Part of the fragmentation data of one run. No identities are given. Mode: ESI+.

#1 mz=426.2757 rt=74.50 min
162.079 2
175.087 4
177.066 27
185.072 5
189.066 5
191.083 3
199.087 3
200.095 22
201.066 1
205.061 3
213.066 3
227.081 3
228.090 34
228.112 1
238.098 5
240.112 5
252.113 26
253.121 20
254.092 5
266.129 6
268.108 10
269.117 1
322.191 1
359.233 3
366.255 7
378.253 15
380.272 7
381.277 1
382.285 4
393.278 100
394.248 3
394.286 3
398.281 6
408.270 22
409.256 5
426.276 18

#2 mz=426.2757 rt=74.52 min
161.071 1
175.086 6
177.066 25
185.071 4
189.066 4
191.082 2
199.087 3
200.095 23
205.062 4
213.067 2
226.096 1
227.083 1
228.090 30
238.098 6
240.112 5
241.122 1
252.113 22
253.121 17
254.092 5
266.129 6
268.108 10
269.117 1
359.232 2
366.254 7
370.286 3
378.253 13
380.273 8
382.285 3
393.277 100
394.244 1
394.285 3
398.282 7
408.273 18
409.267 6
426.275 15

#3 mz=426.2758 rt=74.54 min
94.029 1
161.071 1
162.079 1
175.087 5
177.066 27
185.072 4
189.066 6
191.082 1
199.087 2
200.094 23
201.066 2
205.061 3
213.066 2
226.098 2
227.082 2
228.090 31
238.097 5
240.113 4
252.113 20
253.121 20
254.093 5
266.129 7
268.108 10
359.235 1
366.253 7
370.283 2
378.255 14
380.273 6
382.285 3
393.277 100
394.247 3
394.286 3
398.281 6
408.272 19
409.256 5
426.275 17

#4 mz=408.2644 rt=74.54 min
133.076 1
161.071 1
189.066 100
226.098 1
240.114 1
246.186 5
408.263 13

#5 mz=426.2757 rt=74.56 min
161.072 3
175.087 5
177.066 25
185.072 4
189.066 5
191.083 3
199.088 2
200.095 21
205.062 4
213.067 3
226.098 3
227.083 2
228.089 31
238.097 6
240.115 4
241.123 1
243.101 1
252.113 21
253.121 18
254.093 5
255.102 1
266.129 8
268.109 9
269.118 2
366.255 6
370.288 3
378.254 14
380.272 7
382.285 2
393.277 100
394.249 3
394.291 1
398.281 4
408.270 19
409.247 5
426.275 16

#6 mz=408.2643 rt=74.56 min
118.029 1
133.076 1
161.071 2
189.066 100
226.098 2
240.113 2
246.185 4
408.262 17

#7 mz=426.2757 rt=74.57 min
161.071 2
162.079 2
175.086 6
177.066 25
185.072 4
189.065 4
191.082 3
199.087 3
200.095 23
205.060 4
213.066 4
226.098 2
227.082 3
228.090 33
238.097 6
240.113 4
243.102 2
252.113 22
253.121 20
254.093 6
266.129 7
268.108 10
294.161 2
359.233 2
366.253 6
370.286 1
378.253 15
380.271 7
382.286 5
393.277 100
394.247 3
394.288 2
398.280 5
408.268 22
409.267 4
426.275 17

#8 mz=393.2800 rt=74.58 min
238.098 18
252.113 66
253.121 36
253.148 1
266.129 16
280.143 1
294.160 1
308.176 2
315.184 4
322.194 1
350.223 3
364.237 1
365.246 1
375.231 1
378.254 32
393.277 100

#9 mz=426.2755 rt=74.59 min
161.071 3
175.087 6
177.066 27
185.072 4
189.066 5
191.082 3
199.087 3
200.095 24
201.066 3
205.061 3
213.066 3
227.081 2
228.090 31
238.097 5
240.112 4
243.100 2
252.113 22
253.121 18
254.093 4
266.129 8
268.108 11
269.116 2
341.221 2
359.234 2
366.254 8
378.254 13
380.271 6
381.276 3
382.286 4
393.277 100
394.245 5
394.288 2
398.281 6
408.267 22
409.266 4
426.276 17

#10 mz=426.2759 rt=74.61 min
161.071 3
162.079 1
175.087 6
177.066 27
185.071 4
189.066 7
190.071 3
199.087 4
200.094 24
201.066 1
205.061 4
213.066 3
226.098 1
228.090 32
238.098 4
240.113 4
241.121 1
252.113 24
253.121 21
254.093 6
266.129 8
268.109 10
269.117 3
300.219 1
359.234 3
366.255 7
378.254 14
380.271 7
382.285 4
393.277 100
394.248 4
394.287 3
398.280 6
408.267 24
409.267 5
426.276 18

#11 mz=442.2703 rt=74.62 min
124.040 2
161.096 1
162.079 1
173.096 1
177.066 2
177.092 1
184.061 2
189.091 4
191.082 1
203.107 2
231.175 2
241.159 1
242.092 2
259.169 15
268.108 7
344.246 1
345.253 1
392.270 3
394.250 4
396.266 1
408.265 16
409.272 100
424.264 1

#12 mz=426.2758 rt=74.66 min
161.071 3
175.087 4
177.066 22
185.071 3
189.066 5
191.083 2
199.087 2
200.094 18
205.062 3
213.066 3
226.097 1
227.082 1
228.089 29
238.098 3
240.114 3
243.102 2
252.113 16
253.121 16
254.092 5
266.129 6
268.109 8
269.117 1
350.223 1
366.256 6
370.287 1
378.254 12
380.272 5
381.278 1
382.287 3
393.278 100
394.245 5
394.292 1
398.280 6
408.265 24
409.269 6
426.276 17

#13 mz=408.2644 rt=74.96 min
161.071 3
226.097 2
227.082 2
238.098 2
240.113 100
358.227 2
376.238 3
390.256 4
393.284 3
399.257 2
408.262 86

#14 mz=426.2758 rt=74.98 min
161.072 3
175.087 6
177.066 28
185.071 4
189.066 4
191.082 3
199.087 4
200.095 25
201.065 3
205.062 3
213.068 2
226.098 3
227.082 3
228.090 32
238.096 5
240.114 4
243.100 5
252.113 22
253.121 19
254.093 7
266.129 9
268.109 9
333.225 2
366.256 7
370.285 3
378.255 14
380.274 6
381.281 2
382.285 4
393.277 100
394.219 5
394.289 2
398.282 6
408.273 25
409.269 5
426.279 18

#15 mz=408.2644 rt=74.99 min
57.071 2
161.071 3
225.090 1
226.097 4
238.097 3
239.105 1
240.113 100
358.228 1
376.238 3
390.254 3
393.281 4
408.261 59

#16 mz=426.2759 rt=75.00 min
161.072 4
175.087 7
177.066 32
185.072 5
189.066 6
191.083 3
199.088 4
200.095 28
201.067 4
205.062 4
213.066 4
226.099 3
227.082 3
228.090 33
238.097 5
240.112 6
243.102 3
252.113 27
253.121 22
254.093 6
266.128 7
268.108 11
301.201 3
333.222 2
366.257 9
370.287 3
378.255 18
380.274 8
382.289 3
393.277 100
394.223 7
398.279 9
408.272 28
409.257 6
409.266 6
426.281 16

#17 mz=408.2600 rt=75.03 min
55.055 1
57.071 1
95.086 1
161.071 2
199.087 1
226.098 4
238.098 4
239.105 2
240.113 100
248.201 1
300.195 3
329.181 4
336.188 2
357.213 1
357.714 2
358.228 2
376.239 6
390.253 4
392.249 2
393.279 5
399.259 8
408.261 90

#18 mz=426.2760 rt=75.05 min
161.071 2
162.079 3
175.087 7
177.066 24
185.072 4
189.066 6
191.081 4
199.088 3
200.095 20
201.066 4
205.061 1
226.098 4
227.082 3
228.090 29
238.097 6
240.112 5
243.101 3
252.113 23
253.121 20
254.092 6
266.129 7
268.107 10
308.174 1
366.254 7
370.285 1
378.254 14
380.236 1
380.270 7
381.277 3
382.286 3
393.277 100
394.248 4
398.280 6
408.267 28
409.266 7
426.276 17

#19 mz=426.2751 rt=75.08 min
94.030 1
161.070 5
175.087 7
177.066 25
185.072 3
189.066 5
191.081 3
199.086 3
200.095 21
201.066 3
205.061 4
213.066 3
226.098 3
227.082 2
228.090 29
238.096 5
240.113 5
243.101 3
252.113 21
253.121 18
254.093 7
260.201 3
266.130 7
268.108 11
269.115 1
352.203 1
366.255 8
378.254 15
380.272 6
382.285 4
393.278 100
394.253 3
398.280 5
408.268 27
409.265 7
426.277 19

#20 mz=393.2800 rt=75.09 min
55.055 1
67.055 1
83.086 1
175.087 1
232.208 1
238.097 20
240.089 1
240.113 1
252.113 64
253.121 32
266.128 16
280.145 2
294.161 1
308.177 3
322.191 3
336.207 1
342.207 1
342.710 1
348.710 1
350.224 1
350.724 1
355.717 2
365.242 1
370.244 1
376.273 1
378.253 31
378.755 6
383.748 9
384.245 4
384.742 1
393.276 100

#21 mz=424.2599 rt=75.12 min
161.071 1
177.066 2
189.067 1
191.082 3
201.066 100
203.046 1
205.061 1
215.082 4
240.077 2
243.077 1
268.108 1
284.103 1
321.166 1
323.180 2
328.676 4
335.182 1
336.187 1
337.683 3
344.186 3
357.213 1
357.717 1
364.224 3
379.238 5
380.235 3
381.241 6
386.234 3
391.242 1
392.234 3
396.265 29
400.250 1
406.249 2
407.230 8
407.760 5
409.273 25
424.257 45

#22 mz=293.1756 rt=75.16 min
57.071 18
101.024 2
107.086 2
111.044 4
111.081 1
112.040 2
125.060 2
137.096 1
139.039 2
145.101 1
149.023 5
149.096 3
149.132 2
153.055 9
159.080 2
163.039 3
163.112 2
173.096 2
177.091 2
181.050 36
187.148 1
191.107 9
195.101 4
209.117 49
219.102 10
237.112 100
247.169 2
251.128 3
252.196 26
265.180 2
293.175 99

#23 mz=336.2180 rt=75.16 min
53.040 1
81.034 12
83.050 3
91.055 2
121.065 1
150.055 3
164.071 2
180.174 2
182.191 3
234.222 33
245.191 4
247.205 1
262.217 92
264.233 5
290.211 100
308.223 4
318.206 11
336.216 62

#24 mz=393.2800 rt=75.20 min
94.030 1
102.983 1
162.080 1
175.087 1
238.097 16
245.108 1
252.113 62
253.121 33
258.116 1
266.129 17
294.161 1
308.176 1
322.191 1
336.205 1
350.225 1
364.238 1
375.232 1
378.254 29
383.748 1
384.244 1
393.276 100

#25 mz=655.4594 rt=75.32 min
133.908 1
157.964 1
224.201 1
271.792 1
332.927 1
381.816 1
382.227 1
430.250 3
432.268 1
447.485 1
458.245 5
459.276 40
460.285 4
474.300 20
475.307 7
485.290 1
500.277 1
566.408 1
595.442 5
597.377 1
598.440 1
612.435 1
623.433 13
626.433 1
627.464 18
640.434 17
655.458 100

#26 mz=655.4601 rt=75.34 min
175.087 1
224.202 1
415.228 1
430.246 1
432.264 2
443.283 1
458.242 5
459.276 34
460.282 3
474.300 19
475.309 7
493.382 1
500.280 1
543.374 1
595.438 5
596.445 1
597.381 1
598.435 2
599.458 1
612.439 4
623.432 14
624.437 1
626.433 3
627.464 19
637.447 1
640.435 16
655.458 100

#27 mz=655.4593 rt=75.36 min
175.087 1
224.202 2
404.270 1
430.251 2
432.264 1
443.282 1
458.244 5
459.275 37
460.284 4
473.292 1
474.300 20
475.306 7
500.275 1
528.350 1
566.415 1
584.424 1
595.439 5
598.433 2
612.439 3
623.432 11
624.438 2
626.432 2
627.463 18
637.452 1
640.434 14
655.458 100

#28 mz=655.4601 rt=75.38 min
175.087 1
198.222 1
224.200 1
402.265 1
423.263 1
430.252 2
432.265 1
443.279 1
446.284 1
458.239 5
459.275 43
460.285 4
471.280 1
474.300 20
475.307 7
493.371 1
500.282 1
543.369 1
555.370 1
566.412 1
595.437 5
598.439 2
612.436 3
623.433 10
624.438 1
626.428 1
627.462 19
640.435 15
655.458 100

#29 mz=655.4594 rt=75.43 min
54.908 1
131.063 1
224.203 1
255.934 1
425.953 1
430.249 1
432.265 2
458.248 5
459.276 49
460.285 5
474.299 21
475.307 9
493.380 1
500.284 1
595.438 7
598.443 3
612.437 2
623.432 16
626.435 4
627.463 19
637.450 2
640.434 17
655.458 100

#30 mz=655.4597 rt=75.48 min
62.898 1
67.058 1
161.153 2
458.249 7
459.276 32
460.285 2
474.300 18
475.309 9
595.436 3
598.444 2
612.438 3
623.432 13
626.432 2
627.462 18
637.448 6
640.433 17
655.459 100

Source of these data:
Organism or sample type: Streptomyces coelicolor
MS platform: Diones UltiMate 3000
Preparation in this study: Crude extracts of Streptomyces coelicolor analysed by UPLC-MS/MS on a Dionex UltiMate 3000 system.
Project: Streptomyces data August 2019
Repository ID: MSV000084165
